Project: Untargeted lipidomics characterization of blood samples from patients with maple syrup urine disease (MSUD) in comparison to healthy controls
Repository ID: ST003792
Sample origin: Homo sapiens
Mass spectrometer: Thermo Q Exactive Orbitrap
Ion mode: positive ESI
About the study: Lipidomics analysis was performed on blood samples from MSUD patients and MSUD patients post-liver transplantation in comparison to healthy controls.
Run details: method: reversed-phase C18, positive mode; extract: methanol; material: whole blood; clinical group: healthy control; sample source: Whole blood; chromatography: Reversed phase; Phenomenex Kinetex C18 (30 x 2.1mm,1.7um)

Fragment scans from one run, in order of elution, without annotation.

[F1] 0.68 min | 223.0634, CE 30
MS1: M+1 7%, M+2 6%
159.470	291
118.131	268
107.545	253
91.555	999
84.201	209
80.699	224
79.811	221
76.495	200
63.609	223
53.119	196

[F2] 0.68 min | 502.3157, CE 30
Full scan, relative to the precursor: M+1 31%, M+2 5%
386.169	186
242.329	193
169.829	186
156.723	171
152.412	188
114.477	199
109.434	183
91.552	291
88.113	999
87.178	149

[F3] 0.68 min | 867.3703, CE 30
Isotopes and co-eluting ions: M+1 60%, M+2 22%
751.826	999
517.205	944
375.683	911
278.336	726
76.965	672

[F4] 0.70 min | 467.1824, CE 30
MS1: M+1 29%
302.016	812
243.772	999
65.991	698
57.061	517

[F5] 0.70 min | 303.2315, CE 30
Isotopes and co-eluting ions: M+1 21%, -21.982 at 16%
303.230	999
141.968	727
138.938	805
52.991	612

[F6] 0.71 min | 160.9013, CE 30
160.901	999
130.086	351
114.150	154
84.081	535
72.082	229

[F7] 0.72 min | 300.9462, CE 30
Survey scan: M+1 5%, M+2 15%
277.090	197
136.940	999
112.522	206
93.496	159
91.552	299
59.367	150
57.706	163
56.976	152
55.623	149
52.126	170

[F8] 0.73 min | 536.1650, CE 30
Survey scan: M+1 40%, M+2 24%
476.229	667
344.284	564
299.061	999
178.194	464
79.966	479
79.885	431

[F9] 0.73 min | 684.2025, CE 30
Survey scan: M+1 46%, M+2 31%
104.095	385
97.431	387
94.488	399
91.553	999
77.859	404
69.395	390

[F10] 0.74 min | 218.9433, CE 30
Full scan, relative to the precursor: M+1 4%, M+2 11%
189.033	235
136.940	637
95.142	210
91.553	999
83.571	203
74.314	187
70.866	191
65.209	216
62.578	210
62.515	211
61.959	183
50.560	161

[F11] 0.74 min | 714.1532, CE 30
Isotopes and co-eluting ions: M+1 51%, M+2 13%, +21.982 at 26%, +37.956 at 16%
449.250	859
379.936	999
377.815	766
93.973	792
56.027	597

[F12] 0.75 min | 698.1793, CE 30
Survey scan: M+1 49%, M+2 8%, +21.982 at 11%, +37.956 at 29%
656.173	905
594.168	752
521.142	999
311.847	602
242.945	611
216.233	666
105.145	542
105.137	640
89.108	649

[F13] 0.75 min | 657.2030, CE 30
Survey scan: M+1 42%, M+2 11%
616.176	999
557.166	358

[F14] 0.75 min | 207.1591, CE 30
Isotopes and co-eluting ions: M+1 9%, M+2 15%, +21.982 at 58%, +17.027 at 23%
143.036	999
119.926	775
87.032	727
58.002	649

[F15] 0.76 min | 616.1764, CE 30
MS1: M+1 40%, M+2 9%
616.177	999
557.163	660
498.151	42
61.907	34

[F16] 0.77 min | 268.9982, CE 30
104.993	999
102.999	279
90.095	232
76.881	223
76.003	236
55.944	171
53.079	178

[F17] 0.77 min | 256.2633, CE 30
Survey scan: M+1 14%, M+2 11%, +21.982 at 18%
256.264	246
209.203	262
147.846	207
100.515	163
91.554	999
90.774	206
85.154	159
67.352	166
53.658	150

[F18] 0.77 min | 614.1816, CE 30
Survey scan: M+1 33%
614.179	999
555.167	440
156.838	246
70.073	207

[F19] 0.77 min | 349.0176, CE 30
237.766	111
137.046	999
135.865	96
63.889	88

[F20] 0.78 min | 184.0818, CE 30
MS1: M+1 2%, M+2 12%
142.949	325
137.029	477
119.019	999
93.105	259
86.090	213
54.904	201

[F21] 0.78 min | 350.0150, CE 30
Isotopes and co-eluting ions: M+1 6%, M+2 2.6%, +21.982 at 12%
262.038	329
224.007	248
190.051	999
190.016	284
138.049	252
137.045	299

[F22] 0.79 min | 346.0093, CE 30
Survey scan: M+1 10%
338.139	819
191.121	666
187.774	793
157.006	738
112.100	999
99.137	746

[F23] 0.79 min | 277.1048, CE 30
277.106	606
240.001	429
227.791	504
174.113	999
157.050	534
134.834	412
130.086	538

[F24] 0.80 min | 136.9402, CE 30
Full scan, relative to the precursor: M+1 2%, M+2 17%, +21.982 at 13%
116.994	923
115.629	961
100.264	761
92.209	779
91.554	999
74.309	729
65.642	725
52.102	640

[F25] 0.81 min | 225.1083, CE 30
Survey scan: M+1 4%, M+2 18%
198.776	92
179.077	274
172.982	119
161.066	325
160.046	320
142.035	999
137.030	254
131.117	123
124.025	144
119.019	840
101.009	226
54.085	76

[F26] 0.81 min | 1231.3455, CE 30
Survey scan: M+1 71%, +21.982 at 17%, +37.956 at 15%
826.186	513
722.759	530
615.166	999
498.150	714
485.710	450
191.836	478
183.001	383

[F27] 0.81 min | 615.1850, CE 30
556.177	999
495.606	474
463.315	441
94.881	382
89.906	397
50.944	390

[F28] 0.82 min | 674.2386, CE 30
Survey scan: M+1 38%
628.127	109
614.182	999
555.168	224
433.845	128
386.229	111

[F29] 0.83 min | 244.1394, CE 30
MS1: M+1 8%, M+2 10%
179.077	899
179.041	125
161.066	944
160.045	278
143.056	130
142.035	564
137.030	552
119.019	999
104.934	102
101.981	112
101.009	231
73.970	109
72.066	98

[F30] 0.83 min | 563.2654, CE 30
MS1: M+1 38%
563.266	999
302.092	283
244.077	300
224.248	277
195.062	308
140.084	244
121.984	223

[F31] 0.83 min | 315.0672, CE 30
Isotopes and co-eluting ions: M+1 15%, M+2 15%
315.067	999
180.213	350
95.920	335

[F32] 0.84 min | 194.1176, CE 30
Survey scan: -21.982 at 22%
194.117	999
183.741	106
135.044	292
104.686	109
91.557	121
83.287	95
52.267	82

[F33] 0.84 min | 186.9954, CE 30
132.997	205
104.993	811
90.880	176
88.022	999
75.071	190

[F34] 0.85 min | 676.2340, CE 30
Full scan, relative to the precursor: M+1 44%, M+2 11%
616.177	999
557.164	346

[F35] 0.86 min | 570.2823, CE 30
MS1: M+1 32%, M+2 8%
507.808	999
192.246	892
116.099	891
100.137	744
85.048	812

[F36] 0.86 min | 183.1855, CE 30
183.186	999
173.926	127
123.081	212
106.054	136
100.113	163
86.097	214
71.086	254
58.044	119

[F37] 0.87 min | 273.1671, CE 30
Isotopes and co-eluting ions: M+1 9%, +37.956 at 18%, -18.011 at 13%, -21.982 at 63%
273.167	999
147.673	103
102.699	95
98.238	125
91.553	547
73.710	92
62.085	82

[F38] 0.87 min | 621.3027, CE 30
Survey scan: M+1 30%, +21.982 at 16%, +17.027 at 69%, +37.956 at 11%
469.413	927
361.278	962
355.019	999
311.884	819
214.923	903
203.872	827
170.805	758
155.011	939
96.906	879
65.043	750
51.019	658

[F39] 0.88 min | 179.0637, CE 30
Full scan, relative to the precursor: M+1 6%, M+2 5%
179.064	999
145.330	105
137.096	146
97.825	110
93.837	108
91.552	233
88.124	111
86.668	103
85.692	96
58.092	113
56.832	82
55.805	83

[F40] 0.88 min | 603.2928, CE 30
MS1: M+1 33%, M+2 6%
527.075	999
300.963	813
264.286	805
223.794	799
58.979	635
56.891	626

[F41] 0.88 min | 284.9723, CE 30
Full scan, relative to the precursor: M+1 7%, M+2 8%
271.738	999
220.270	929
93.881	833
55.003	846

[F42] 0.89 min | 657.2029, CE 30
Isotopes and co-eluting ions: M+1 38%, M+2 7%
616.177	999
557.164	472
200.040	40

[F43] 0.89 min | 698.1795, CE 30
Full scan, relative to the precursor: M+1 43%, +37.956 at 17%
675.303	897
656.167	812
521.137	999
167.174	579
50.967	473

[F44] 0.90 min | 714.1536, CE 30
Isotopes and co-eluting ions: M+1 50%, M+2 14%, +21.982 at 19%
664.319	999
594.672	938
283.078	746
161.025	777
135.892	785
65.001	676

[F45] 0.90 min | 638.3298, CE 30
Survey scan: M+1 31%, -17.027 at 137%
540.779	999
373.197	914
229.144	999
196.004	793
60.007	772
59.934	688
52.912	939
50.945	621

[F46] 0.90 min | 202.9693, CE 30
181.929	999
55.085	672
52.961	728

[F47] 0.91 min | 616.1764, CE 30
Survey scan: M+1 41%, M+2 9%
616.177	999
557.163	683
61.907	39

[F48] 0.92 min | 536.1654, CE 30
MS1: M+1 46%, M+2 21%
512.243	756
486.755	905
335.155	719
299.062	999
233.074	623
166.210	563
113.035	642
80.897	508
57.037	452

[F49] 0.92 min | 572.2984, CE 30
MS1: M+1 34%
476.640	467
255.080	458
248.877	429
203.354	466
182.495	429
157.477	402
145.382	442
118.340	385
91.555	999
91.550	460
86.143	384
83.282	393
79.055	350
67.447	356

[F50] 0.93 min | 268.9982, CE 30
190.753	335
117.892	317
104.993	999
93.913	306
69.725	265
58.574	278
51.493	258

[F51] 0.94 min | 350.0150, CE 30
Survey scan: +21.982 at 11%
317.658	405
244.021	455
190.053	627
95.619	380
91.554	999
60.211	333
57.701	346

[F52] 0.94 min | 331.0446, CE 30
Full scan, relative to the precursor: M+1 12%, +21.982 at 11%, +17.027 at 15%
127.850	573
109.121	406
98.985	999
72.098	394
69.013	376

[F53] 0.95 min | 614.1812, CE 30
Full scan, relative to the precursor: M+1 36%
614.177	999
555.168	682
525.985	312
304.809	281
279.786	382
233.850	263
65.906	219

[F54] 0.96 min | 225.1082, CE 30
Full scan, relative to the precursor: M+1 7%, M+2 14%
199.811	69
179.076	290
161.066	325
160.045	418
142.035	999
137.030	287
124.024	90
119.019	601
101.009	120
80.086	56
72.014	61
69.093	55
59.059	52

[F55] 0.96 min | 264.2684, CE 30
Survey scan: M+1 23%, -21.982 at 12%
264.268	999
221.857	141
126.952	127
124.864	128
107.126	118

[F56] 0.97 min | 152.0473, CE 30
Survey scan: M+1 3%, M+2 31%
152.047	999
108.023	58
59.074	177
58.066	125

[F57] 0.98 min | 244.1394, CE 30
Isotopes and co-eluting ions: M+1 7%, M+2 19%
218.751	87
179.077	538
161.066	479
160.046	192
145.041	77
142.035	598
137.029	400
119.019	999
109.115	78
101.009	177
90.029	76
87.996	79

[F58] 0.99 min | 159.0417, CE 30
131.118	999
115.074	155
98.985	550
72.045	375

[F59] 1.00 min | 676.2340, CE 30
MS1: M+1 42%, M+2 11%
616.177	999
557.164	275

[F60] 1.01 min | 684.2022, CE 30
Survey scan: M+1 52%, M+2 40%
455.040	999
237.806	772
227.169	872
139.134	895
